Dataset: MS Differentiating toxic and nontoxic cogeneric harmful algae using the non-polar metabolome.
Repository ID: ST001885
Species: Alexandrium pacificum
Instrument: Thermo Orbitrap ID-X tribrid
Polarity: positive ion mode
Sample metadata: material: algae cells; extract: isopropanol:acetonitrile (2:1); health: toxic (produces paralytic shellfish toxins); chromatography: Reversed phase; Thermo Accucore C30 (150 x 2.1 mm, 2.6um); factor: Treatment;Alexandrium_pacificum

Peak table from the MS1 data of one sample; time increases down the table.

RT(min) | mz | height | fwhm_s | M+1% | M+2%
2.34 | 710.557 | 6.4e5 | 15 | - | -
2.34 | 555.481 | 6.1e5 | 22 | - | -
2.35 | 706.489 | 1.8e6 | 3 | 49 | -
2.35 | 728.510 | 1.5e6 | 3 | 51 | -
2.35 | 802.589 | 8.4e5 | 2 | - | -
2.35 | 586.431 | 7.8e5 | 2 | - | -
2.35 | 431.384 | 7.7e5 | 3 | - | -
2.35 | 400.426 | 6.1e5 | 3 | - | -
2.35 | 670.562 | 6.0e5 | 20 | - | -
2.36 | 910.640 | 7.6e5 | 3 | 74 | -
2.36 | 880.613 | 7.4e5 | 5 | - | -
2.36 | 545.403 | 6.7e5 | 3 | - | -
2.36 | 860.589 | 6.7e5 | 11 | 66 | -
2.36 | 598.541 | 6.0e5 | 11 | - | -
2.37 | 912.620 | 4.4e6 | 3 | 61 | 16
2.37 | 540.447 | 2.8e6 | 3 | 24 | -
2.37 | 496.421 | 2.7e6 | 3 | 31 | -
2.37 | 468.441 | 2.0e6 | 7 | - | -
2.37 | 510.488 | 1.9e6 | 3 | 32 | -
2.37 | 524.504 | 1.7e6 | 4 | - | -
2.37 | 758.563 | 1.5e6 | 2 | - | -
2.37 | 872.631 | 1.0e6 | 4 | - | -
2.37 | 538.483 | 9.5e5 | 13 | - | -
2.37 | 966.703 | 8.6e5 | 2 | 74 | -
2.37 | 836.586 | 8.2e5 | 5 | - | -
2.37 | 638.536 | 8.0e5 | 19 | - | -
2.37 | 596.395 | 6.2e5 | 4 | - | -
2.38 | 714.536 | 1.7e6 | 3 | - | -
2.38 | 381.336 | 1.5e6 | 10 | - | -
2.38 | 828.605 | 1.3e6 | 3 | 59 | -
2.38 | 792.560 | 7.7e5 | 4 | - | -
2.38 | 586.410 | 7.6e5 | 2 | - | -
2.38 | 642.530 | 6.1e5 | 29 | - | -
2.39 | 423.383 | 2.8e6 | 4 | 30 | -
2.39 | 440.410 | 1.7e6 | 6 | - | -
2.39 | 501.376 | 1.3e6 | 3 | - | -
2.39 | 748.407 | 1.1e6 | 3 | - | -
2.39 | 668.473 | 9.8e5 | 6 | 37 | -
2.39 | 844.521 | 8.9e5 | 5 | 54 | -
2.39 | 719.492 | 6.1e5 | 3 | - | -
2.40 | 433.329 | 3.6e6 | 3 | 27 | -
2.40 | 453.394 | 2.4e6 | 4 | 38 | -
2.40 | 452.395 | 2.4e6 | 3 | - | -
2.40 | 340.394 | 2.3e6 | 3 | 25 | -
2.40 | 457.350 | 2.0e6 | 3 | 26 | -
2.40 | 846.573 | 1.9e6 | 9 | 53 | -
2.40 | 374.307 | 1.7e6 | 3 | - | -
2.40 | 670.510 | 1.7e6 | 3 | 46 | -
2.40 | 784.578 | 1.4e6 | 4 | - | -
2.40 | 589.444 | 1.2e6 | 4 | - | -
2.40 | 615.366 | 1.2e6 | 4 | - | -
2.40 | 403.318 | 1.1e6 | 3 | - | -
2.40 | 489.391 | 9.5e5 | 6 | - | -
2.40 | 437.399 | 9.3e5 | 4 | - | -
2.40 | 477.392 | 8.1e5 | 3 | - | -
2.40 | 517.386 | 8.1e5 | 3 | - | -
2.40 | 479.334 | 8.0e5 | 3 | - | -
2.40 | 533.381 | 7.3e5 | 4 | - | -
2.40 | 291.232 | 7.2e5 | 3 | - | -
2.40 | 610.411 | 6.4e5 | 6 | - | -
2.40 | 503.371 | 6.3e5 | 3 | - | -
2.41 | 353.266 | 4.1e6 | 3 | - | -
2.41 | 708.543 | 3.3e6 | 3 | - | -
2.41 | 475.376 | 2.9e6 | 3 | 26 | -
2.41 | 685.578 | 2.5e6 | 3 | - | -
2.41 | 703.588 | 2.0e6 | 4 | - | -
2.41 | 313.274 | 1.9e6 | 3 | - | -
2.41 | 331.284 | 1.7e6 | 3 | - | -
2.41 | 411.347 | 1.6e6 | 9 | 33 | -
2.41 | 713.511 | 1.6e6 | 3 | 51 | -
2.41 | 850.498 | 1.4e6 | 3 | 26 | -
2.41 | 896.556 | 1.4e6 | 9 | 71 | -
2.41 | 864.583 | 1.2e6 | 6 | 46 | -
2.41 | 519.402 | 1.1e6 | 3 | 42 | -
2.41 | 445.365 | 1.1e6 | 3 | - | -
2.41 | 406.329 | 1.1e6 | 4 | - | -
2.41 | 815.527 | 1.1e6 | 3 | 59 | -
2.41 | 473.360 | 1.1e6 | 3 | - | -
2.41 | 505.386 | 1.1e6 | 3 | - | -
2.41 | 559.433 | 1.1e6 | 4 | - | -
2.41 | 533.418 | 9.6e5 | 6 | - | -
2.41 | 531.402 | 9.1e5 | 5 | - | -
2.41 | 481.314 | 9.0e5 | 3 | - | -
2.41 | 491.371 | 8.2e5 | 3 | - | -
2.41 | 474.379 | 6.8e5 | 3 | - | -
2.41 | 603.460 | 6.7e5 | 5 | - | -
2.41 | 1360.070 | 6.4e5 | 2 | 77 | -
2.41 | 487.376 | 6.3e5 | 3 | - | -
2.41 | 617.439 | 6.3e5 | 4 | - | -
2.42 | 413.324 | 2.5e6 | 3 | - | -
2.42 | 631.439 | 2.1e6 | 2 | 38 | 24
2.42 | 408.368 | 1.8e6 | 3 | - | -
2.42 | 846.536 | 1.4e6 | 4 | 49 | -
2.42 | 575.428 | 1.2e6 | 4 | - | -
2.42 | 848.589 | 1.2e6 | 4 | 41 | -
2.42 | 547.433 | 1.1e6 | 4 | 31 | -
2.42 | 745.508 | 9.7e5 | 4 | - | -
2.42 | 545.418 | 9.3e5 | 5 | - | -
2.42 | 577.444 | 8.2e5 | 4 | - | -
2.42 | 561.413 | 7.9e5 | 5 | - | -
2.42 | 617.475 | 7.7e5 | 6 | - | -
2.42 | 633.470 | 7.6e5 | 6 | - | -
2.42 | 515.407 | 7.2e5 | 3 | - | -
2.42 | 348.311 | 7.2e5 | 3 | - | -
2.42 | 533.255 | 7.1e5 | 3 | - | -
2.42 | 789.534 | 7.0e5 | 3 | - | -
2.42 | 561.449 | 7.0e5 | 6 | - | -
2.42 | 437.287 | 6.6e5 | 3 | - | -
2.42 | 619.455 | 6.4e5 | 4 | - | -
2.42 | 591.423 | 6.2e5 | 12 | - | -
2.43 | 626.484 | 1.8e6 | 4 | 44 | -
2.43 | 587.413 | 1.7e6 | 3 | 27 | 23
2.43 | 447.345 | 1.2e6 | 6 | 33 | -
2.43 | 659.392 | 1.1e6 | 4 | 35 | -
2.43 | 577.350 | 1.1e6 | 3 | - | -
2.43 | 451.378 | 1.0e6 | 6 | - | -
2.43 | 828.526 | 8.9e5 | 4 | 57 | -
2.43 | 660.424 | 8.8e5 | 3 | - | -
2.43 | 173.448 | 8.1e5 | 13 | - | -
2.43 | 507.441 | 7.3e5 | 7 | - | -
2.43 | 417.334 | 7.2e5 | 4 | - | -
2.43 | 529.423 | 7.1e5 | 3 | - | -
2.43 | 833.481 | 7.0e5 | 5 | - | -
2.44 | 822.534 | 4.2e6 | 3 | 41 | -
2.44 | 717.545 | 2.7e6 | 3 | 50 | -
2.44 | 582.458 | 2.4e6 | 3 | 39 | -
2.44 | 408.308 | 2.3e6 | 4 | 29 | -
2.44 | 918.609 | 2.3e6 | 4 | 66 | 24
2.44 | 572.395 | 2.0e6 | 3 | 38 | -
2.44 | 735.556 | 1.6e6 | 3 | - | -
2.44 | 902.614 | 1.3e6 | 8 | 59 | 24
2.44 | 425.363 | 1.2e6 | 9 | - | -
2.44 | 657.455 | 1.1e6 | 4 | - | -
2.44 | 712.590 | 1.0e6 | 3 | - | -
2.44 | 812.589 | 1.0e6 | 3 | 30 | -
2.44 | 702.494 | 9.1e5 | 4 | - | -
2.44 | 338.342 | 9.0e5 | 12 | - | -
2.44 | 761.539 | 7.0e5 | 3 | - | -
2.44 | 758.557 | 6.3e5 | 3 | - | -
2.44 | 730.568 | 6.1e5 | 3 | - | -
2.45 | 932.601 | 3.5e6 | 3 | 57 | 21
2.45 | 740.552 | 2.2e6 | 4 | 45 | -
2.45 | 395.352 | 2.1e6 | 3 | 26 | -
2.45 | 778.502 | 2.0e6 | 3 | 40 | -
2.45 | 654.437 | 1.6e6 | 4 | 45 | -
2.45 | 481.425 | 1.6e6 | 7 | 36 | -
2.45 | 798.573 | 1.5e6 | 4 | 67 | -
2.45 | 364.342 | 1.1e6 | 3 | - | -
2.45 | 730.600 | 1.0e6 | 2 | 54 | -
2.45 | 347.316 | 1.0e6 | 3 | - | -
2.45 | 829.542 | 7.9e5 | 3 | 57 | -
2.45 | 412.379 | 7.8e5 | 3 | - | -
2.45 | 744.540 | 6.3e5 | 6 | - | -
2.45 | 937.557 | 2.6e6 | 4 | 67 | -
2.45 | 498.452 | 2.6e6 | 6 | 37 | -
2.45 | 583.364 | 2.4e6 | 7 | 31 | -
2.45 | 503.407 | 1.7e6 | 6 | 35 | -
2.45 | 431.384 | 1.6e6 | 8 | 28 | -
2.45 | 642.515 | 1.5e6 | 3 | 33 | -
2.45 | 538.431 | 1.4e6 | 3 | 27 | -
2.45 | 467.409 | 1.1e6 | 10 | - | -
2.45 | 638.442 | 1.1e6 | 10 | 39 | -
2.45 | 482.457 | 1.0e6 | 6 | - | -
2.45 | 543.387 | 9.6e5 | 2 | - | -
2.45 | 641.381 | 9.5e5 | 4 | 46 | -
2.45 | 900.598 | 9.1e5 | 4 | 65 | -
2.45 | 228.196 | 8.1e5 | 11 | - | -
2.45 | 629.381 | 7.7e5 | 3 | 46 | -
2.45 | 636.426 | 7.5e5 | 7 | - | -
2.45 | 600.426 | 6.8e5 | 4 | - | -
2.45 | 682.562 | 6.2e5 | 25 | 50 | -
2.45 | 802.583 | 6.2e5 | 6 | - | -
2.46 | 578.409 | 3.5e6 | 10 | - | -
2.46 | 608.473 | 2.1e6 | 3 | 30 | -
2.46 | 960.633 | 7.0e5 | 3 | - | -
2.46 | 613.429 | 6.5e5 | 4 | - | -
2.46 | 696.578 | 6.1e5 | 6 | - | -
2.47 | 681.434 | 3.4e6 | 3 | 47 | -
2.47 | 696.526 | 2.7e6 | 4 | 48 | -
2.47 | 598.489 | 2.2e6 | 3 | 27 | -
2.47 | 746.520 | 2.2e6 | 3 | 41 | -
2.47 | 719.450 | 1.5e6 | 3 | 53 | -
2.47 | 494.405 | 1.2e6 | 4 | - | -
2.47 | 818.578 | 1.0e6 | 7 | 59 | -
2.47 | 866.578 | 9.1e5 | 3 | 61 | -
2.47 | 499.361 | 7.8e5 | 2 | - | -
2.47 | 604.457 | 7.8e5 | 4 | - | -
2.47 | 664.457 | 7.2e5 | 4 | 62 | -
2.47 | 656.546 | 6.8e5 | 9 | - | -
2.47 | 339.326 | 6.5e5 | 4 | - | -
2.48 | 704.510 | 4.1e6 | 3 | 46 | 13
2.48 | 746.557 | 3.8e6 | 3 | 46 | -
2.48 | 760.572 | 2.5e6 | 4 | 43 | -
2.48 | 526.483 | 2.3e6 | 9 | 43 | -
2.48 | 714.494 | 2.0e6 | 3 | 40 | -
2.48 | 742.526 | 1.9e6 | 3 | 41 | -
2.48 | 568.530 | 1.3e6 | 8 | 40 | -
2.48 | 902.395 | 1.3e6 | 4 | 60 | -
2.48 | 409.452 | 1.3e6 | 2 | - | -
2.48 | 564.447 | 1.2e6 | 4 | 33 | -
2.48 | 878.614 | 1.1e6 | 3 | 65 | -
2.48 | 552.499 | 1.0e6 | 10 | 29 | -
2.48 | 883.570 | 9.7e5 | 3 | 62 | -
2.48 | 554.514 | 9.3e5 | 9 | 58 | -
2.48 | 384.347 | 7.0e5 | 12 | - | -
2.49 | 904.594 | 3.4e6 | 6 | 63 | 17
2.49 | 664.478 | 2.2e6 | 4 | 56 | -
2.49 | 656.452 | 1.3e6 | 6 | - | -
2.49 | 910.556 | 8.5e5 | 3 | 60 | -
2.50 | 764.487 | 4.1e6 | 3 | 49 | 33
2.50 | 554.463 | 2.1e6 | 3 | 29 | -
2.50 | 713.462 | 1.6e6 | 3 | 46 | 84
2.50 | 784.573 | 9.8e5 | 3 | - | -
2.50 | 920.688 | 6.0e5 | 3 | - | -
2.51 | 700.479 | 3.5e6 | 3 | 46 | -
2.51 | 888.599 | 2.4e6 | 7 | 70 | -
2.51 | 804.562 | 1.9e6 | 8 | 58 | 13
2.51 | 770.557 | 1.7e6 | 3 | 50 | -
2.51 | 512.467 | 1.7e6 | 8 | 42 | -
2.51 | 496.473 | 1.5e6 | 9 | 28 | -
2.51 | 705.434 | 1.3e6 | 3 | 46 | -
2.51 | 786.552 | 1.3e6 | 6 | 61 | -
2.51 | 520.421 | 1.1e6 | 4 | - | -
2.51 | 640.551 | 8.2e5 | 11 | - | -
2.51 | 450.379 | 8.1e5 | 3 | - | -
2.51 | 876.662 | 7.9e5 | 3 | - | -
2.51 | 454.426 | 7.7e5 | 7 | - | -
2.51 | 648.487 | 7.2e5 | 6 | 37 | -
2.51 | 619.418 | 7.0e5 | 5 | 33 | 59
2.52 | 409.329 | 3.4e6 | 3 | 27 | -
2.52 | 652.500 | 3.1e6 | 3 | 45 | -
2.52 | 510.437 | 3.1e6 | 3 | 26 | -
2.52 | 886.583 | 2.1e6 | 6 | 59 | -
2.52 | 404.373 | 1.9e6 | 3 | 40 | -
2.52 | 484.436 | 1.6e6 | 8 | 34 | -
2.52 | 788.568 | 1.5e6 | 7 | - | -
2.52 | 568.494 | 1.3e6 | 10 | 36 | -
2.52 | 596.525 | 1.3e6 | 10 | - | -
2.52 | 610.541 | 9.0e5 | 10 | 47 | -
2.52 | 832.636 | 8.7e5 | 3 | 43 | -
2.52 | 684.541 | 7.7e5 | 10 | 37 | -
2.52 | 652.551 | 6.6e5 | 25 | 49 | -
2.52 | 843.595 | 6.4e5 | 5 | - | -
2.53 | 579.412 | 1.2e6 | 9 | - | -
2.53 | 600.447 | 1.1e6 | 4 | - | -
2.53 | 317.248 | 9.1e5 | 3 | - | -
2.53 | 756.541 | 7.6e5 | 3 | 64 | -
2.53 | 605.403 | 6.6e5 | 3 | - | -
2.53 | 476.395 | 6.4e5 | 3 | - | -
2.54 | 728.510 | 2.4e6 | 6 | 46 | 11
2.54 | 606.440 | 1.4e6 | 9 | 36 | -
2.54 | 787.620 | 9.3e5 | 6 | - | -
2.54 | 788.610 | 9.1e5 | 3 | - | -
2.54 | 624.556 | 8.7e5 | 11 | 51 | -
2.54 | 566.514 | 8.4e5 | 11 | - | -
2.54 | 483.347 | 6.5e5 | 3 | - | -
2.54 | 762.552 | 6.2e5 | 3 | 45 | -
2.55 | 466.410 | 2.9e6 | 3 | 24 | -
2.55 | 962.648 | 2.2e6 | 3 | 66 | 51
2.55 | 917.591 | 2.0e6 | 3 | 64 | 32
2.55 | 934.617 | 2.0e6 | 3 | 66 | 32
2.55 | 638.572 | 8.8e5 | 7 | - | -
2.55 | 671.513 | 7.9e5 | 4 | 39 | 32
2.55 | 602.442 | 6.7e5 | 4 | - | -
2.56 | 744.584 | 8.0e5 | 3 | - | -
2.56 | 950.635 | 7.9e5 | 4 | 69 | -
2.56 | 609.477 | 7.3e5 | 2 | - | -
2.56 | 538.519 | 6.3e5 | 5 | 32 | -
2.56 | 830.578 | 1.0e6 | 12 | 42 | -
2.56 | 584.525 | 8.8e5 | 17 | 42 | -
2.56 | 707.450 | 7.9e5 | 3 | 41 | -
2.56 | 834.608 | 7.2e5 | 4 | 45 | -
2.56 | 654.567 | 7.1e5 | 13 | 37 | -
2.56 | 514.483 | 6.9e5 | 3 | - | -
2.57 | 422.384 | 2.0e6 | 4 | 28 | -
2.57 | 730.526 | 1.6e6 | 3 | 50 | -
2.57 | 772.573 | 1.3e6 | 3 | 54 | -
2.57 | 786.588 | 1.1e6 | 3 | 46 | -
2.57 | 714.446 | 9.6e5 | 3 | - | -
2.57 | 658.468 | 9.1e5 | 4 | 43 | -
2.57 | 841.579 | 7.5e5 | 4 | 37 | -
2.57 | 769.547 | 7.0e5 | 3 | 74 | -
2.57 | 427.339 | 6.9e5 | 2 | - | -
2.58 | 702.494 | 2.7e6 | 4 | 46 | -
2.58 | 583.415 | 2.1e6 | 4 | 46 | -
2.58 | 640.457 | 8.6e5 | 14 | - | -
2.58 | 626.536 | 7.9e5 | 16 | - | -
2.58 | 700.557 | 7.8e5 | 3 | 55 | -
2.58 | 405.357 | 7.2e5 | 4 | - | -
2.58 | 641.461 | 6.0e5 | 7 | - | -
2.59 | 951.508 | 4.2e6 | 4 | 58 | 22
2.59 | 440.446 | 1.1e6 | 4 | - | -
2.59 | 682.468 | 7.4e5 | 8 | 40 | -
2.59 | 748.036 | 6.9e5 | 3 | - | -
2.59 | 652.479 | 6.8e5 | 4 | 54 | -
2.59 | 486.452 | 6.1e5 | 6 | - | -
2.60 | 776.462 | 2.7e6 | 3 | 43 | 11
2.60 | 832.594 | 1.8e6 | 8 | - | -
2.60 | 412.415 | 1.6e6 | 6 | 36 | -
2.60 | 656.531 | 6.5e5 | 3 | - | -
2.61 | 378.358 | 1.9e6 | 3 | - | -
2.61 | 436.342 | 1.6e6 | 4 | 42 | -
2.61 | 564.447 | 1.5e6 | 3 | 37 | -
2.61 | 361.331 | 1.4e6 | 3 | - | -
2.61 | 293.248 | 1.1e6 | 3 | - | -
2.61 | 546.437 | 1.0e6 | 4 | - | -
2.61 | 706.526 | 6.9e5 | 4 | - | -
2.61 | 748.573 | 6.7e5 | 4 | - | -
2.62 | 678.494 | 3.0e6 | 4 | 45 | 8
2.62 | 776.438 | 2.4e6 | 3 | 51 | 39
2.62 | 767.509 | 1.7e6 | 3 | 54 | 96
2.62 | 478.389 | 1.2e6 | 3 | 31 | -
2.62 | 725.521 | 8.0e5 | 4 | 85 | -
2.62 | 762.588 | 7.1e5 | 3 | - | -
2.63 | 442.473 | 4.3e6 | 3 | 26 | -
2.63 | 683.450 | 2.5e6 | 3 | 36 | -
2.63 | 753.612 | 1.5e6 | 3 | 54 | -
2.63 | 681.495 | 1.4e6 | 3 | 78 | -
2.63 | 510.488 | 1.3e6 | 3 | 30 | -
2.63 | 805.776 | 1.1e6 | 3 | - | -
2.63 | 703.508 | 1.1e6 | 4 | 85 | -
2.63 | 735.734 | 8.1e5 | 3 | 58 | -
2.63 | 552.535 | 7.9e5 | 4 | 47 | -
2.63 | 826.532 | 7.2e5 | 3 | 46 | -
2.63 | 612.505 | 7.0e5 | 2 | - | -
2.63 | 417.370 | 6.7e5 | 4 | - | -
2.63 | 566.551 | 6.1e5 | 8 | - | -
2.64 | 413.266 | 3.8e6 | 4 | 21 | -
2.64 | 992.682 | 3.3e6 | 3 | 63 | 23
2.64 | 936.569 | 2.6e6 | 3 | 52 | -
2.64 | 465.430 | 2.5e6 | 3 | 26 | -
2.64 | 583.364 | 2.0e6 | 2 | - | -
2.64 | 703.680 | 1.6e6 | 3 | 42 | -
2.64 | 455.334 | 1.4e6 | 3 | 25 | -
2.64 | 826.604 | 1.4e6 | 3 | 66 | -
2.64 | 385.390 | 1.3e6 | 3 | - | -
2.64 | 744.541 | 1.2e6 | 3 | - | -
2.64 | 463.415 | 8.2e5 | 6 | - | -
2.64 | 786.594 | 8.2e5 | 2 | - | -
2.64 | 531.439 | 7.2e5 | 3 | - | -
2.64 | 447.381 | 6.4e5 | 4 | - | -
2.64 | 877.544 | 6.3e5 | 3 | - | -
2.64 | 426.394 | 6.2e5 | 10 | - | -
2.65 | 704.510 | 3.5e6 | 5 | 35 | -
2.65 | 657.497 | 2.8e6 | 4 | 41 | 37
2.65 | 482.457 | 2.3e6 | 3 | 28 | -
2.65 | 409.368 | 1.8e6 | 3 | 25 | -
2.65 | 754.526 | 1.6e6 | 3 | 30 | 53
2.65 | 804.562 | 1.5e6 | 3 | - | -
2.65 | 343.263 | 1.5e6 | 3 | - | -
2.65 | 495.441 | 1.4e6 | 8 | 39 | -
2.65 | 1051.829 | 1.3e6 | 2 | 85 | -
2.65 | 806.534 | 1.3e6 | 3 | - | -
2.65 | 461.360 | 1.2e6 | 3 | - | -
2.65 | 342.350 | 1.2e6 | 3 | - | -
2.65 | 659.482 | 1.1e6 | 3 | 62 | -
2.65 | 517.423 | 1.1e6 | 3 | - | -
2.65 | 922.560 | 1.1e6 | 4 | - | -
2.65 | 637.468 | 1.1e6 | 4 | 40 | -
2.65 | 848.513 | 1.0e6 | 3 | - | -
2.65 | 173.448 | 9.1e5 | 6 | - | -
2.65 | 742.568 | 8.8e5 | 3 | - | -
2.65 | 645.413 | 8.2e5 | 3 | - | -
2.65 | 709.465 | 8.0e5 | 5 | - | -
2.65 | 665.439 | 7.8e5 | 8 | - | -
2.65 | 284.295 | 7.4e5 | 3 | - | -
2.65 | 681.413 | 7.4e5 | 3 | - | -
2.65 | 589.480 | 6.9e5 | 4 | - | -
2.65 | 818.578 | 6.8e5 | 3 | 58 | -
2.65 | 425.399 | 6.5e5 | 6 | - | -
2.65 | 702.214 | 6.0e5 | 2 | - | -
2.66 | 880.594 | 1.2e6 | 3 | 59 | -
2.66 | 990.703 | 1.2e6 | 3 | 60 | -
2.66 | 529.350 | 7.7e5 | 3 | - | -
2.66 | 1884.057 | 7.3e5 | 4 | 105 | 83
2.66 | 759.481 | 6.3e5 | 3 | - | -
2.67 | 607.436 | 1.1e6 | 4 | 57 | -
2.67 | 439.378 | 1.1e6 | 4 | - | -
2.67 | 854.635 | 9.8e5 | 5 | - | -
2.67 | 676.457 | 8.4e5 | 5 | 60 | -
2.67 | 360.290 | 7.2e5 | 4 | - | -
2.67 | 974.564 | 7.0e5 | 4 | 53 | -
2.67 | 788.567 | 2.1e6 | 4 | 50 | -
2.67 | 976.599 | 2.0e6 | 4 | 73 | 24
2.67 | 868.570 | 1.7e6 | 4 | 66 | 29
2.67 | 755.521 | 1.5e6 | 3 | 56 | -
2.67 | 621.520 | 1.4e6 | 3 | 54 | -
2.67 | 684.484 | 1.3e6 | 5 | 42 | -
2.67 | 1018.647 | 8.0e5 | 4 | - | -
2.67 | 1032.662 | 6.4e5 | 3 | - | -
2.68 | 798.588 | 3.7e6 | 4 | 55 | 14
2.68 | 756.541 | 3.0e6 | 5 | 48 | 14
2.68 | 766.583 | 2.4e6 | 3 | 49 | 30
2.68 | 812.604 | 2.2e6 | 4 | 63 | 22
2.68 | 666.473 | 1.3e6 | 4 | 46 | -
2.68 | 880.540 | 1.1e6 | 4 | 59 | -
2.68 | 875.584 | 8.9e5 | 3 | 88 | -
2.68 | 698.542 | 6.7e5 | 3 | - | -
2.68 | 655.498 | 6.6e5 | 5 | - | -
2.68 | 1212.877 | 6.3e5 | 3 | - | -
